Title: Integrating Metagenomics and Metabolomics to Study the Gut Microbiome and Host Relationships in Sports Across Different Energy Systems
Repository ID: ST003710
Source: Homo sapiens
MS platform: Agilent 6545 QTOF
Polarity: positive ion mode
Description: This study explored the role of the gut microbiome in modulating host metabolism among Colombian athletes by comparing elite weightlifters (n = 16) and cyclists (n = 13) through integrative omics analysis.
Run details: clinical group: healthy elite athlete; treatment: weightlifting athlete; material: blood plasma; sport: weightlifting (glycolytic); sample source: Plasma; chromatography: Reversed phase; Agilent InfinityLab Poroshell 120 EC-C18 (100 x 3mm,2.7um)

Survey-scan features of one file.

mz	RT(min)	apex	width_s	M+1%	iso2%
378.241	9.24	4.7e3	5	-	-
135.044	9.24	4.6e3	28	-	-
222.113	9.24	1.3e3	7	-	-
99.958	9.24	1.2e3	33	-	-
255.123	9.26	4.6e3	4	-	-
237.112	9.26	3.5e3	5	-	-
333.168	9.26	2.9e3	3	-	-
311.186	9.26	2.5e3	4	-	-
200.237	9.28	1.4e3	3	-	-
348.989	9.29	1.7e3	5	-	-
116.973	9.29	1.4e3	42	-	-
140.069	9.29	1.2e3	7	-	-
304.285	9.31	5.2e3	4	-	-
316.285	9.31	2.0e3	6	-	-
72.946	9.31	1.7e3	22	-	-
112.099	9.33	1.4e3	15	-	-
338.345	9.33	1.3e3	13	-	-
540.366	9.34	3.7e3	9	36	-
458.348	9.36	6.6e3	4	-	-
316.249	9.36	6.2e3	4	-	-
368.280	9.36	4.6e3	5	-	-
272.259	9.36	1.8e3	4	-	-
77.039	9.36	1.7e3	14	-	-
1088.068	9.37	3.1e3	4	-	-
93.984	9.37	1.4e3	17	-	-
1088.382	9.39	4.2e3	8	-	-
89.940	9.39	2.8e3	7	-	-
1080.251	9.39	1.7e3	16	-	-
1088.001	9.39	1.5e3	12	-	-
1023.062	9.41	5.7e3	6	-	-
1088.755	9.41	2.9e3	9	51	89
966.779	9.41	2.7e3	7	-	-
1026.357	9.41	2.2e3	6	-	-
1086.072	9.41	1.7e3	6	-	-
1086.306	9.41	1.5e3	18	-	-
116.976	9.41	1.2e3	8	-	-
1086.940	9.42	8.5e3	8	154	-
1023.121	9.42	7.9e3	9	-	-
1015.768	9.42	5.5e3	10	-	-
966.502	9.42	5.4e3	7	-	-
966.614	9.42	5.4e3	7	-	-
1015.708	9.42	5.4e3	9	-	-
1086.879	9.42	5.3e3	7	30	38
1023.650	9.42	5.0e3	7	36	-
966.451	9.42	4.5e3	10	-	-
416.214	9.42	4.2e3	8	-	-
1088.504	9.42	3.8e3	11	38	86
1026.404	9.42	3.1e3	7	-	-
702.342	9.42	2.3e3	8	-	-
1026.467	9.42	2.2e3	9	-	-
1086.185	9.42	2.0e3	11	-	-
966.224	9.42	2.0e3	7	233	-
1023.840	9.42	1.8e3	15	116	-
915.581	9.42	1.8e3	5	-	-
1089.055	9.42	1.7e3	9	117	-
915.532	9.42	1.5e3	7	-	-
1080.437	9.42	1.4e3	10	-	-
966.944	9.42	1.3e3	7	-	-
1025.478	9.42	1.3e3	6	-	-
1023.592	9.44	8.5e3	5	32	-
1079.124	9.44	8.1e3	11	-	-
1023.534	9.44	6.9e3	8	38	-
1015.884	9.44	6.0e3	7	-	-
1087.630	9.44	5.4e3	9	49	-
1015.823	9.44	4.6e3	10	-	-
1023.711	9.44	4.3e3	8	-	-
1086.816	9.44	4.3e3	11	70	-
1087.691	9.44	4.2e3	13	105	40
966.334	9.44	3.7e3	6	104	-
1078.876	9.44	3.0e3	7	-	-
1026.645	9.44	2.6e3	6	-	-
1016.062	9.44	2.4e3	10	79	-
1086.754	9.44	2.4e3	10	-	-
959.387	9.44	2.3e3	8	-	-
959.554	9.44	2.2e3	6	-	-
1026.587	9.44	2.2e3	10	-	-
1026.529	9.44	1.9e3	8	-	-
1080.498	9.44	1.9e3	8	-	-
1090.124	9.44	1.8e3	9	177	-
1090.302	9.44	1.8e3	9	140	-
1024.881	9.44	1.7e3	7	71	-
1091.808	9.44	1.7e3	7	-	-
959.338	9.44	1.7e3	8	-	-
1024.320	9.44	1.7e3	7	106	-
915.689	9.44	1.5e3	9	-	-
969.608	9.44	1.5e3	5	-	-
1082.495	9.44	1.4e3	12	-	-
1092.125	9.44	1.3e3	9	-	-
1023.927	9.44	1.2e3	10	-	-
437.194	9.44	1.2e3	9	-	-
1016.003	9.46	5.0e3	7	-	-
1078.937	9.46	4.5e3	9	148	-
1087.752	9.46	3.2e3	6	-	-
1015.586	9.46	3.1e3	13	-	-
1016.120	9.46	3.0e3	12	-	-
1023.005	9.46	2.8e3	9	40	-
1015.534	9.46	2.5e3	7	-	-
1023.776	9.46	2.4e3	9	-	-
1078.813	9.46	1.9e3	6	66	58
1082.430	9.46	1.8e3	8	-	-
1071.247	9.46	1.8e3	11	-	-
1071.304	9.46	1.8e3	8	-	-
1090.371	9.46	1.7e3	10	117	-
1088.929	9.46	1.3e3	13	-	-
1018.935	9.46	1.2e3	8	-	-
1089.449	9.46	1.2e3	10	-	-
959.447	9.46	1.2e3	8	-	-
1079.063	9.47	6.6e3	11	21	-
1079.001	9.47	6.3e3	7	76	-
966.396	9.47	4.0e3	9	95	-
1079.560	9.47	4.0e3	13	36	-
1015.649	9.47	3.5e3	9	-	-
1079.624	9.47	3.2e3	12	-	-
1079.749	9.47	2.1e3	7	-	-
1079.687	9.47	2.1e3	13	84	-
969.395	9.47	1.6e3	11	-	-
966.839	9.47	1.5e3	6	76	-
1092.060	9.47	1.2e3	6	-	-
1015.939	9.49	4.3e3	8	34	-
1090.679	9.49	2.5e3	4	-	-
1087.962	9.49	1.9e3	9	-	-
433.332	9.49	1.9e3	9	-	-
1086.835	9.49	1.8e3	5	-	-
1071.185	9.51	1.8e3	11	-	-
1070.995	9.51	1.6e3	5	-	-
1071.115	9.51	1.5e3	10	-	-
1080.680	9.51	1.3e3	9	-	-
1082.746	9.51	1.2e3	10	-	-
214.253	9.52	3.7e3	4	-	-
1024.429	9.52	1.7e3	4	-	-
1079.702	9.52	1.3e3	8	-	-
277.253	9.54	2.2e3	9	-	-
1079.759	9.54	1.2e3	6	-	-
235.133	9.56	1.4e3	17	-	-
71.929	9.57	5.0e3	126	-	-
316.285	9.57	4.4e3	4	-	-
534.320	9.57	1.4e3	4	-	-
71.940	9.59	3.0e3	26	-	-
1086.876	9.59	1.9e3	6	-	-
1079.384	9.61	2.1e3	7	-	-
1023.484	9.61	1.4e3	24	-	-
358.295	9.62	4.6e3	6	-	-
272.259	9.62	2.4e3	4	-	-
105.033	9.64	4.5e3	5	-	-
77.038	9.64	3.0e3	5	-	-
1087.616	9.64	1.3e3	9	-	-
270.279	9.66	2.6e3	4	-	-
85.944	9.66	2.1e3	19	-	-
368.281	9.67	1.5e3	4	-	-
140.068	9.67	1.2e3	18	-	-
370.296	9.69	3.0e3	4	-	-
582.247	9.69	2.8e3	7	-	-
583.255	9.69	2.2e3	8	43	-
106.992	9.69	1.8e3	15	-	-
102.055	9.69	1.3e3	8	-	-
1023.184	9.72	1.7e3	9	-	-
228.269	9.75	3.1e3	7	-	-
106.942	9.77	1.6e3	11	-	-
394.296	9.79	5.7e3	5	-	-
623.343	9.79	3.4e3	5	31	-
165.054	9.79	1.3e3	19	-	-
1087.380	9.82	2.1e3	11	-	-
93.956	9.82	1.2e3	8	-	-
585.271	9.84	1.9e3	4	-	-
1023.161	9.84	1.3e3	5	-	-
492.309	9.90	1.3e3	6	-	-
393.309	9.94	1.8e3	4	-	-
432.239	9.95	8.3e3	4	40	-
129.054	9.95	6.1e3	3	-	-
104.062	9.95	5.4e3	3	-	-
105.070	9.95	5.1e3	4	-	-
133.065	9.95	3.8e3	5	-	-
295.118	9.95	3.7e3	3	-	-
460.269	9.95	3.4e3	3	35	-
446.254	9.95	3.4e3	4	-	-
147.066	9.95	3.3e3	4	-	-
103.054	9.95	3.2e3	5	-	-
91.054	9.95	3.2e3	4	-	-
117.070	9.95	3.1e3	4	-	-
184.073	9.95	2.9e3	6	-	-
263.128	9.95	2.8e3	4	28	-
397.202	9.95	2.6e3	5	-	-
112.099	9.95	1.8e3	7	-	-
69.034	9.95	1.4e3	4	-	-
194.118	9.97	4.3e3	37	-	-
77.039	9.97	3.5e3	9	-	-
111.044	9.97	2.5e3	5	-	-
207.138	9.97	1.7e3	8	-	-
1023.240	9.97	1.5e3	9	-	-
119.107	9.99	5.9e3	6	-	-
273.110	9.99	3.4e3	4	-	-
346.009	9.99	1.7e3	9	-	-
177.128	10.00	5.6e3	6	-	-
149.060	10.00	4.0e3	8	-	-
195.065	10.00	2.8e3	7	-	-
67.998	10.00	1.3e3	21	-	-
1087.336	10.00	1.2e3	11	-	-
317.357	10.02	2.3e3	8	-	-
317.343	10.04	2.7e3	6	-	-
95.049	10.04	2.5e3	4	-	-
123.116	10.04	1.3e3	7	-	-
106.086	10.05	6.1e3	5	-	-
167.070	10.05	6.0e3	4	-	-
121.028	10.05	4.3e3	4	-	-
243.138	10.05	2.3e3	5	-	-
310.235	10.07	5.4e3	4	-	-
272.295	10.07	1.8e3	7	-	-
344.280	10.08	5.3e3	5	17	-
363.249	10.08	1.3e3	4	-	-
362.246	10.10	3.1e3	5	-	-
282.279	10.10	1.7e3	6	-	-
121.101	10.10	1.4e3	13	-	-
158.190	10.12	1.3e3	6	-	-
370.296	10.15	5.3e3	5	17	-
518.325	10.17	6.0e3	4	41	-
114.091	10.17	1.4e3	3	-	-
201.127	10.17	1.3e3	14	-	-
1087.267	10.17	1.3e3	11	-	-
299.140	10.18	5.3e3	4	-	-
396.311	10.18	3.2e3	4	37	-
300.326	10.18	1.5e3	5	-	-
585.270	10.20	5.4e3	5	31	-
584.263	10.20	2.8e3	4	-	-
490.291	10.22	6.3e3	4	-	-
119.087	10.22	3.4e3	5	-	-
104.107	10.22	3.4e3	5	-	-
101.060	10.22	2.9e3	5	-	-
437.195	10.22	2.3e3	5	-	-
453.168	10.22	1.4e3	3	-	-
360.329	10.23	1.8e3	4	-	-
298.312	10.23	1.5e3	4	-	-
542.325	10.25	8.9e3	4	-	-
106.086	10.25	8.2e3	5	-	-
272.295	10.27	6.1e3	5	-	-
1087.389	10.27	1.6e3	12	-	-
90.948	10.30	4.3e3	84	-	-
357.279	10.32	4.0e3	5	-	-
512.335	10.32	2.7e3	5	32	-
476.278	10.33	3.2e3	3	-	-
282.279	10.33	2.6e3	5	-	-
235.206	10.37	1.9e3	39	-	-
758.617	10.37	1.2e3	8	-	-
382.272	10.40	5.0e3	6	24	-
540.306	10.40	2.5e3	4	-	-
500.278	10.40	2.4e3	4	-	-
374.326	10.41	1.7e3	4	-	-
486.381	10.41	1.2e3	4	-	-
242.285	10.43	1.7e3	6	-	-
297.185	10.43	1.4e3	4	-	-
93.956	10.43	1.3e3	9	-	-
104.107	10.45	2.3e3	12	-	-
564.307	10.45	2.0e3	3	-	-
298.311	10.46	3.8e3	4	-	-
415.211	10.46	1.7e3	6	38	-
106.086	10.46	1.5e3	5	-	-
105.044	10.46	1.2e3	10	-	-
77.039	10.48	3.9e3	7	-	-
506.326	10.48	1.2e3	4	-	-
255.138	10.50	3.3e3	4	-	-
314.306	10.50	2.0e3	8	-	-
141.113	10.50	1.2e3	29	-	-
258.280	10.51	8.1e3	5	20	-
300.291	10.51	2.7e3	4	-	-
121.072	10.51	1.3e3	99	-	-
360.348	10.53	7.2e3	4	-	-
272.295	10.53	6.1e3	4	-	-
540.306	10.53	1.8e3	6	-	-
256.301	10.55	8.6e3	5	17	-
337.274	10.55	3.1e3	4	-	-
229.086	10.55	2.1e3	5	-	-
454.330	10.55	1.4e3	5	-	-
305.117	10.56	6.0e3	5	22	-
223.064	10.56	3.0e3	7	-	-
128.951	10.56	1.8e3	10	-	-
332.317	10.58	2.5e3	4	-	-
344.280	10.60	2.5e3	5	-	-
422.328	10.61	6.5e3	4	24	-
466.353	10.61	1.7e3	4	-	-
104.107	10.63	6.1e3	5	-	-
536.293	10.63	2.3e3	5	-	-
632.275	10.63	2.0e3	4	-	-
583.212	10.63	1.6e3	4	-	-
516.306	10.65	7.7e3	6	26	-
184.074	10.65	5.6e3	6	-	-
299.139	10.65	4.6e3	4	-	-
585.270	10.65	4.2e3	5	35	-
361.274	10.65	2.4e3	4	-	-
593.243	10.65	2.0e3	7	-	-
532.281	10.65	1.4e3	4	-	-
118.943	10.66	1.3e3	16	-	-
223.064	10.68	4.5e3	4	27	-
281.052	10.68	3.6e3	4	-	-
225.043	10.68	1.7e3	4	-	-
123.117	10.68	1.3e3	14	-	-
117.935	10.70	1.4e3	38	-	-
314.306	10.74	7.1e3	5	31	-
296.296	10.74	5.2e3	5	17	-
107.049	10.74	3.3e3	11	-	-
105.034	10.74	2.7e3	8	-	-
286.311	10.74	1.7e3	4	-	-
135.044	10.76	4.5e3	75	-	-
412.322	10.76	2.5e3	6	-	-
224.128	10.78	3.6e3	34	-	-
257.227	10.78	3.0e3	4	-	-
418.307	10.81	6.1e3	5	28	-
84.946	10.84	1.2e3	18	-	-
295.227	10.86	5.2e3	5	25	-
269.118	10.86	3.2e3	4	-	-
85.944	10.86	2.5e3	6	-	-
277.216	10.86	1.9e3	7	-	-
242.284	10.86	1.8e3	6	-	-
597.306	10.86	1.2e3	4	-	-
562.308	10.89	8.7e3	5	32	26
502.330	10.89	8.1e3	5	35	-
1092.584	10.89	8.1e3	3	-	-
609.229	10.89	5.7e3	6	50	39
1062.660	10.89	5.4e3	3	-	-
526.293	10.89	4.4e3	4	-	-
658.291	10.89	3.6e3	5	43	-
574.259	10.89	3.5e3	5	38	-
385.274	10.89	3.2e3	4	-	-
865.343	10.89	3.2e3	4	-	-
200.201	10.89	3.2e3	5	-	-
687.244	10.89	3.1e3	4	58	-
622.265	10.89	2.5e3	5	33	45
642.248	10.89	2.4e3	5	-	-
829.320	10.89	2.2e3	4	-	-
588.314	10.89	2.2e3	6	-	-
640.287	10.89	2.1e3	4	51	-
585.252	10.89	2.0e3	5	-	-
531.327	10.89	1.8e3	3	-	-
625.246	10.89	1.4e3	6	-	-
887.322	10.89	1.3e3	4	-	-
98.984	10.91	8.7e3	6	-	-
361.275	10.91	8.6e3	5	31	-
483.249	10.91	4.7e3	4	36	-
240.100	10.91	2.8e3	4	-	-
677.217	10.91	1.8e3	7	46	-
166.063	10.91	1.8e3	4	-	-
612.232	10.91	1.7e3	4	-	-
615.262	10.91	1.6e3	4	-	-
603.294	10.93	8.7e3	6	48	-
504.307	10.93	8.3e3	4	-	-
184.099	10.93	7.9e3	7	-	-
536.283	10.93	2.0e3	4	-	-
805.555	10.93	1.8e3	9	-	-
606.298	10.93	1.5e3	6	-	-
1087.667	10.94	1.9e3	4	-	-
109.101	10.94	1.7e3	33	-	-
582.296	10.96	6.4e3	4	-	-
643.260	10.96	4.4e3	4	-	-
586.309	10.96	3.0e3	4	39	-
633.229	10.96	3.0e3	4	-	-
682.292	10.96	2.5e3	4	-	-
635.227	10.96	1.9e3	3	-	-
305.137	10.96	1.8e3	3	-	-
526.329	10.96	1.5e3	4	-	-
666.246	10.96	1.4e3	4	-	-
598.258	10.96	1.4e3	6	-	-
614.306	10.96	1.2e3	4	-	-
300.290	10.98	1.5e3	8	-	-
167.070	10.98	1.3e3	7	-	-
494.325	11.01	5.4e3	6	-	-
122.054	11.03	1.5e3	29	-	-
397.311	11.03	1.5e3	4	-	-
219.175	11.03	1.2e3	6	-	-
293.176	11.04	3.9e3	5	-	-
77.941	11.04	3.0e3	37	-	-
117.935	11.04	1.3e3	11	-	-
585.374	11.04	1.2e3	37	-	-
306.280	11.06	4.0e3	3	-	-
548.274	11.06	1.7e3	4	-	-
339.346	11.06	1.3e3	6	-	-
279.232	11.06	1.2e3	6	-	-
500.275	11.07	5.8e3	4	23	-
460.284	11.07	4.5e3	4	-	-
804.552	11.07	2.9e3	16	57	-
361.274	11.09	8.7e3	3	23	-
524.276	11.09	4.5e3	4	-	-
508.341	11.09	3.1e3	7	-	-
256.300	11.09	1.6e3	6	-	-
107.085	11.09	1.3e3	18	-	-
590.320	11.11	7.8e3	3	39	-
483.248	11.11	5.5e3	8	17	-
712.327	11.11	1.7e3	7	-	-
557.789	11.11	1.6e3	7	-	-
626.249	11.11	1.3e3	8	-	-
792.488	11.12	8.6e3	5	53	-
806.463	11.12	7.5e3	4	-	-
281.295	11.12	6.8e3	4	-	-
799.481	11.12	4.7e3	3	-	-
1058.644	11.12	4.7e3	3	-	-
790.990	11.12	4.3e3	4	100	-
865.342	11.12	4.0e3	7	-	-
1083.638	11.12	3.6e3	6	-	-
588.314	11.12	2.2e3	9	58	-
578.258	11.12	2.1e3	4	-	-
1070.129	11.12	1.9e3	3	146	-
378.664	11.12	1.7e3	4	-	-
364.185	11.12	1.5e3	5	-	-
